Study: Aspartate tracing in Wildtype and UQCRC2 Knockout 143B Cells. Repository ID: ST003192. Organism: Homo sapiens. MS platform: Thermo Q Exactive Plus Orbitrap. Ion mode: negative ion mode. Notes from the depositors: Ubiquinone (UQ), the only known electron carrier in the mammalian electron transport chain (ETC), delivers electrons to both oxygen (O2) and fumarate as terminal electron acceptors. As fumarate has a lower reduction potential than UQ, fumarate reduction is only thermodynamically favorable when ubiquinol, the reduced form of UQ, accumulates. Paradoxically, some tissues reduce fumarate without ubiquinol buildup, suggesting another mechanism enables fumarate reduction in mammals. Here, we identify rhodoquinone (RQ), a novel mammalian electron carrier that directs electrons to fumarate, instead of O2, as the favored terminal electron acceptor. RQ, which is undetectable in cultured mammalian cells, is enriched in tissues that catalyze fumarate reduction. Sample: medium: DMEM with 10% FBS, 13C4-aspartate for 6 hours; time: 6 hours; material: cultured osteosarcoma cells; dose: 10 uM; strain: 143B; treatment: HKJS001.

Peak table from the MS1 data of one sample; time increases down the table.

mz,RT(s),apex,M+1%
126.091,769,2.6e4,-
111.080,769,2.4e4,-
157.130,771,4.8e4,-
108.020,771,3.9e4,-
237.134,771,2.8e4,-
165.018,772,1.2e5,-
197.154,772,3.1e4,-
158.892,772,2.3e4,-
93.030,772,2.3e4,-
99.924,774,1.5e5,-
209.008,774,1.5e5,-
294.831,774,6.4e4,-
215.164,774,2.3e4,-
157.128,775,6.5e4,-
133.086,775,3.4e4,-
156.138,775,3.0e4,-
216.915,775,2.9e4,-
149.059,776,3.3e4,-
186.157,776,2.6e4,-
156.907,776,2.3e4,-
116.070,778,2.4e5,-
101.023,778,2.3e5,-
94.036,778,2.0e5,-
87.044,778,1.9e5,-
77.968,778,3.3e4,-
158.943,778,3.1e4,-
91.930,778,3.0e4,-
126.029,778,3.0e4,-
172.976,778,2.3e4,-
157.115,779,6.3e4,-
196.928,779,2.9e4,-
170.899,779,2.6e4,-
183.066,779,2.4e4,-
197.154,781,3.8e4,-
99.080,781,3.3e4,-
195.138,781,2.9e4,-
140.034,781,2.5e4,-
187.107,781,2.4e4,-
126.091,781,2.4e4,-
214.926,781,2.3e4,-
105.054,782,2.8e4,-
84.008,782,2.4e4,-
172.097,782,2.4e4,-
194.945,784,3.2e4,-
150.055,784,2.3e4,-
118.040,785,5.4e4,-
139.006,785,4.4e4,-
150.066,785,3.9e4,-
162.066,785,3.5e4,-
144.055,785,2.7e4,-
235.078,785,2.4e4,-
158.892,785,2.3e4,-
154.061,785,2.3e4,-
157.116,787,6.7e4,-
174.106,787,6.4e4,-
107.043,787,4.5e4,-
156.102,787,3.5e4,-
135.055,787,2.7e4,-
179.070,787,2.5e4,-
195.085,788,8.8e4,-
213.083,788,4.1e4,-
133.990,788,3.8e4,-
384.192,788,2.6e4,-
101.023,791,2.2e5,-
156.077,791,3.2e4,-
177.902,791,2.6e4,-
145.050,792,1.4e5,-
131.034,792,1.0e5,-
175.061,792,6.3e4,-
150.066,792,5.7e4,-
293.063,792,5.2e4,-
113.034,792,4.2e4,-
125.034,792,4.0e4,-
143.034,792,4.0e4,-
122.966,792,2.8e4,-
198.917,792,2.4e4,-
139.039,792,2.4e4,-
178.058,794,6.5e4,-
132.899,794,3.3e4,-
214.188,794,2.4e4,-
120.044,794,2.3e4,-
134.035,795,9.0e4,-
193.046,795,3.9e4,-
125.898,795,2.9e4,-
253.076,795,2.6e4,-
100.932,795,2.5e4,-
94.036,797,2.0e5,-
83.024,797,1.5e5,-
148.050,797,1.4e5,-
145.051,797,1.4e5,-
91.029,797,1.3e5,-
121.051,797,1.1e5,-
136.050,797,1.1e5,-
131.035,797,1.1e5,-
130.040,797,1.0e5,-
118.040,797,9.9e4,-
122.035,797,9.7e4,-
105.044,797,8.5e4,-
162.066,797,7.2e4,-
110.035,797,5.4e4,-
